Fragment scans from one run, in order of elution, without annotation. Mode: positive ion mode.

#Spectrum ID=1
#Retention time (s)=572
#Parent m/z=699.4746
  148.9993: 72
  183.0425: 56
  311.2924: 328
  312.2992: 53
  573.4855: 51
  575.5055: 157
  577.5195: 76
  696.6522: 74
  697.6584: 66
  699.4785: 999

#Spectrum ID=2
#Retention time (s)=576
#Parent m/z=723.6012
  109.1006: 24
  148.9989: 56
  549.4863: 130
  550.4979: 37
  551.4921: 24
  577.5180: 25
  597.4840: 50
  599.4996: 36
  601.5166: 39
  723.6019: 999

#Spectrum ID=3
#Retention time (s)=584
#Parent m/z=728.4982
  148.9965: 64
  337.1109: 66
  600.5039: 58
  601.5151: 246
  602.5274: 114
  603.5298: 160
  605.5516: 130
  725.5052: 65
  726.5203: 60
  728.4999: 999

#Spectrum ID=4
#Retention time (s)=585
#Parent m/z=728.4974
  148.9969: 102
  337.1058: 182
  599.5027: 78
  600.5120: 62
  601.5202: 204
  602.5304: 85
  603.5375: 164
  605.5489: 64
  725.5098: 74
  728.4973: 999

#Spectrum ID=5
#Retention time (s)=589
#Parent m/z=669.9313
  283.2636: 520
  284.2675: 150
  311.2942: 513
  312.2950: 140
  575.5032: 76
  646.4282: 79
  646.9276: 100
  667.3997: 151
  668.4105: 64
  669.9310: 999

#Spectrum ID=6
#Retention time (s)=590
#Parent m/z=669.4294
  283.2631: 501
  309.2786: 74
  311.2944: 374
  312.2994: 165
  313.3029: 56
  575.5099: 54
  646.4330: 62
  646.9340: 52
  667.4048: 137
  669.4269: 999

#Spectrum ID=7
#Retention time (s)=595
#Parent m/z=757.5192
  157.1035: 25
  184.0732: 141
  631.5685: 55
  754.5546: 27
  755.4529: 70
  757.5179: 999

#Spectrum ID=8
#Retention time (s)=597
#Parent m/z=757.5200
  117.0910: 20
  148.9985: 37
  184.0743: 120
  575.5028: 23
  631.5643: 32
  755.4543: 51
  757.5176: 999

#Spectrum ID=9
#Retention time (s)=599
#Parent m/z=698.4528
  95.0851: 53
  148.9975: 45
  311.2937: 371
  312.3004: 65
  575.5031: 103
  576.5080: 42
  577.5147: 67
  675.4432: 53
  696.6539: 59
  698.4507: 999

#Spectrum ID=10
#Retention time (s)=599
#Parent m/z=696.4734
  148.9973: 286
  309.2816: 210
  311.2969: 999
  571.4724: 186
  573.4899: 179
  575.5064: 344
  597.4972: 160
  599.5053: 132
  675.4462: 134
  675.9521: 209

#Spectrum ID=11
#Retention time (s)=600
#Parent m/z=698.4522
  148.9982: 67
  311.2957: 277
  571.4645: 69
  573.4813: 88
  575.5070: 161
  577.5281: 98
  675.4450: 103
  675.9511: 84
  696.6484: 92
  698.4514: 999

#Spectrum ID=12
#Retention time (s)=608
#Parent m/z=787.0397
  184.0733: 211
  563.3806: 34
  603.5294: 33
  659.5953: 30
  785.5284: 93
  787.0402: 999

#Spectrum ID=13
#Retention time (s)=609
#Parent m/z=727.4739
  148.9966: 83
  183.0411: 44
  599.4988: 103
  600.5073: 78
  601.5206: 189
  602.5248: 65
  603.5356: 99
  605.5490: 39
  725.5031: 93
  727.4708: 999

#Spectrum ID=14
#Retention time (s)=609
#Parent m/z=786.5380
  184.0762: 107
  505.3465: 18
  659.6009: 33
  737.4936: 23
  786.5399: 999

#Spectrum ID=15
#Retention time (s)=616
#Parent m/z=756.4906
  148.9977: 121
  184.0721: 76
  337.1052: 56
  605.5483: 64
  627.5369: 43
  630.5436: 29
  631.5659: 42
  733.9869: 34
  753.5421: 71
  756.4930: 999

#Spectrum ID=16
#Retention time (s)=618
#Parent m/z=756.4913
  87.0437: 24
  148.9980: 42
  184.0773: 63
  417.2458: 28
  606.5594: 19
  627.5402: 23
  733.4813: 62
  733.9862: 39
  753.5402: 35
  756.4922: 999

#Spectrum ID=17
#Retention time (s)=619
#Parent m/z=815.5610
  184.0737: 46
  186.1268: 34
  337.1052: 316
  338.1047: 77
  687.6306: 100
  688.6242: 69
  737.5114: 31
  815.5582: 999

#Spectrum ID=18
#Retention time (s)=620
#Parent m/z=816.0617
  117.0902: 32
  184.0747: 53
  337.1051: 203
  631.5707: 21
  674.6255: 21
  687.6259: 57
  688.6317: 24
  795.5377: 24
  814.5530: 103
  816.0616: 999

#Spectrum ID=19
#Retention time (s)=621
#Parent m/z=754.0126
  148.9979: 999
  580.5295: 173
  605.5484: 186
  625.5154: 205
  627.5298: 430
  631.5622: 185
  733.4944: 235
  733.9879: 146
  750.5128: 250
  751.5225: 405

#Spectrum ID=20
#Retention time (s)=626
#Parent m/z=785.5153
  87.0430: 49
  184.0725: 131
  203.1277: 43
  601.5178: 40
  659.5944: 27
  763.0178: 39
  785.5146: 999

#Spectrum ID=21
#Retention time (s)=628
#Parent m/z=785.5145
  87.0428: 27
  184.0739: 95
  417.2466: 21
  475.2845: 34
  533.3206: 23
  707.4587: 21
  762.5093: 41
  763.0150: 38
  763.5051: 21
  785.5131: 999

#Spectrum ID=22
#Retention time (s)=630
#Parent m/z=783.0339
  184.0728: 999
  337.1081: 297
  417.2444: 607
  475.2922: 348
  476.2878: 297
  533.3380: 257
  762.5076: 530
  763.0267: 317

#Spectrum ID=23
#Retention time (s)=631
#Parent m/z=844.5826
  140.0702: 30
  184.0726: 26
  844.5824: 999

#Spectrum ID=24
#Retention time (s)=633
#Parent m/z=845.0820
  186.1255: 30
  389.2477: 24
  447.2926: 22
  505.3385: 18
  621.4186: 31
  679.4642: 24
  843.5021: 35
  843.5676: 100
  845.0818: 999

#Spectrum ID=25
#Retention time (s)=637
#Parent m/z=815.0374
  203.1274: 22
  475.2954: 26
  591.3778: 38
  687.6298: 65
  688.6316: 51
  707.4558: 23
  792.0387: 36
  815.0354: 999

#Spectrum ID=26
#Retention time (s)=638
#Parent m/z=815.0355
  359.2041: 21
  417.2475: 23
  475.2938: 30
  533.3281: 28
  591.3724: 31
  687.6358: 43
  688.6264: 20
  791.5281: 42
  792.0419: 30
  815.0344: 999

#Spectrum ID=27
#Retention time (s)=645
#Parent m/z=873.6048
  533.2557: 29
  563.3817: 30
  592.2673: 27
  593.2772: 43
  871.5721: 90
  873.6033: 999

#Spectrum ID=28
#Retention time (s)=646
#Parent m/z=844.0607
  417.2432: 25
  475.2868: 19
  533.3344: 44
  649.4095: 22
  765.4962: 20
  844.0569: 999

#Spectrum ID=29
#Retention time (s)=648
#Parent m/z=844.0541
  200.1207: 18
  341.1990: 16
  475.2938: 16
  591.3676: 16
  649.4164: 19
  650.4238: 16
  707.4585: 31
  765.5079: 26
  820.5530: 16
  844.0562: 999

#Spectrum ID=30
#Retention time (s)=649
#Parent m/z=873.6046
  117.0890: 42
  157.1029: 33
  190.9025: 27
  533.2565: 37
  592.2639: 29
  593.2815: 87
  679.4509: 32
  843.5446: 28
  871.5777: 107
  873.6036: 999

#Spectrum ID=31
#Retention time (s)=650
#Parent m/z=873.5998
  447.2928: 38
  593.2740: 174
  594.2849: 56
  844.0750: 37
  871.5777: 144
  873.6012: 999

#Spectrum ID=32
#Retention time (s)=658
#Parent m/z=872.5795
  87.0457: 24
  200.1189: 34
  417.2415: 31
  475.2932: 21
  533.3322: 34
  649.3981: 30
  707.4557: 40
  765.5064: 23
  766.4930: 23
  872.5756: 999

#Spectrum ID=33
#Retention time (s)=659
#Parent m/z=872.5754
  417.2455: 21
  475.2962: 38
  533.3327: 26
  591.3653: 29
  649.4122: 25
  707.4498: 20
  765.4921: 23
  823.5350: 35
  870.6061: 31
  872.5768: 999

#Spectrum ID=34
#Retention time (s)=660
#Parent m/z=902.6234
  215.1437: 48
  505.3243: 39
  563.3901: 33
  679.4647: 32
  737.4993: 47
  902.6206: 999

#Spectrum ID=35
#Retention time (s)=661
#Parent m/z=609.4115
  282.2845: 49
  325.9789: 54
  609.4127: 999

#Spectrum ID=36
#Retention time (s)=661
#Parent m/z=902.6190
  389.2609: 31
  737.5051: 27
  902.6220: 999

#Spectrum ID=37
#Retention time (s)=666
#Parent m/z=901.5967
  200.1164: 22
  475.2920: 36
  533.3207: 23
  591.3799: 29
  707.4591: 26
  823.5253: 22
  878.5818: 24
  899.6220: 25
  901.5975: 999

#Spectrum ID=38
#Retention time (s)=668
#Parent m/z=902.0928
  87.0420: 18
  417.2542: 17
  475.2848: 29
  533.3270: 35
  591.3739: 26
  707.4500: 32
  765.4809: 16
  878.5934: 16
  900.1287: 22
  902.1006: 999

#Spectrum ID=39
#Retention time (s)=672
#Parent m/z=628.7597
  467.3066: 54
  496.3347: 45
  628.7589: 999

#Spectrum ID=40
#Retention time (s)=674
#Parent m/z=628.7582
  174.0753: 41
  438.2863: 48
  447.2978: 53
  563.3951: 39
  621.4216: 49
  625.3143: 61
  625.3909: 53
  628.7578: 999

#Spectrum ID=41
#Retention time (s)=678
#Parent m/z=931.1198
  417.2468: 22
  533.3265: 27
  591.3787: 23
  649.4078: 36
  650.4156: 22
  707.4477: 36
  765.5078: 19
  881.5851: 20
  928.1336: 18
  931.1201: 999

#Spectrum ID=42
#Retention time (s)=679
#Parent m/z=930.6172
  87.0454: 15
  200.1212: 39
  417.2494: 20
  533.3349: 27
  591.3646: 25
  649.4181: 41
  707.4523: 18
  823.5498: 17
  928.6479: 30
  930.6174: 999

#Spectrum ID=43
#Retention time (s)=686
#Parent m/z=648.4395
  337.1040: 323
  338.1048: 48
  389.2551: 41
  648.4418: 999

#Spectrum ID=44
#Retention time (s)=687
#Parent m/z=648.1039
  337.1025: 226
  447.2881: 22
  648.1049: 999

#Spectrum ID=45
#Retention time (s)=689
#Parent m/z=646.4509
  337.1037: 999
  409.2698: 235
  447.2881: 314

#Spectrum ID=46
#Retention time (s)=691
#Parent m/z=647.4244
  337.1054: 179
  389.2505: 47
  632.0818: 65
  632.7529: 42
  647.4252: 999

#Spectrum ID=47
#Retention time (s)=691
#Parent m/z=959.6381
  475.2835: 31
  591.3758: 23
  765.4998: 23
  957.1573: 35
  959.6415: 999

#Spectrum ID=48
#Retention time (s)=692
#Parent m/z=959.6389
  99.0789: 26
  475.2884: 24
  533.3326: 30
  649.4179: 41
  707.4531: 40
  765.4958: 38
  957.1907: 34
  957.6642: 30
  959.6393: 999

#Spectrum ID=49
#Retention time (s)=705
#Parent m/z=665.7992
  157.1229: 224
  283.2652: 999
  311.2982: 545
  409.2669: 253
  467.3079: 208
  651.4299: 420
  651.7666: 489
  652.0986: 399
  663.4671: 224
  663.7581: 227

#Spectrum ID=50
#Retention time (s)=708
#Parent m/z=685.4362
  685.4358: 999

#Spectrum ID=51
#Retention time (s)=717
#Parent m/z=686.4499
  417.2454: 30
  510.3420: 29
  670.7748: 23
  671.1220: 35
  671.4247: 26
  671.7751: 26
  686.4493: 999

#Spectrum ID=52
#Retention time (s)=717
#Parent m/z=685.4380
  452.2708: 84
  559.5049: 75
  655.4417: 66
  670.7789: 137
  671.1137: 141
  671.4357: 59
  685.4364: 999

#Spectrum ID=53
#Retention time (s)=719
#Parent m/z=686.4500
  481.3016: 25
  539.8508: 23
  559.5212: 29
  670.7802: 53
  671.1121: 27
  671.4512: 32
  683.3869: 21
  684.4401: 24
  686.4504: 999

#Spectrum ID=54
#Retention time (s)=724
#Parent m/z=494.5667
  336.8031: 94
  494.5667: 999

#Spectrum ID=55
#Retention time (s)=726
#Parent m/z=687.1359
  526.3494: 23
  685.4340: 169
  687.1364: 999

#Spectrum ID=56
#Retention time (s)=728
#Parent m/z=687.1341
  467.2934: 25
  685.4401: 233
  687.1343: 999

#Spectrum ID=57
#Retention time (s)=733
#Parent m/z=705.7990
  423.2704: 59
  539.8514: 42
  690.4597: 108
  690.7954: 59
  705.7999: 999

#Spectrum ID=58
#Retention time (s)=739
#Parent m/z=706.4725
  365.1308: 74
  690.4791: 70
  706.4775: 999

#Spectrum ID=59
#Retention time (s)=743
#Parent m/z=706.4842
  365.1379: 38
  706.4814: 999

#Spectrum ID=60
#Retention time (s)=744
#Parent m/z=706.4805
  686.7853: 32
  706.4854: 999

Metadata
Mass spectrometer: maXis
Method: solvent blank
Run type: blank
Data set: GFOP - Food - Plate2 fruit vegetable
Keywords: Global FoodOmics, GFOP, Food, fruit, vegetable, microbiome
Accession: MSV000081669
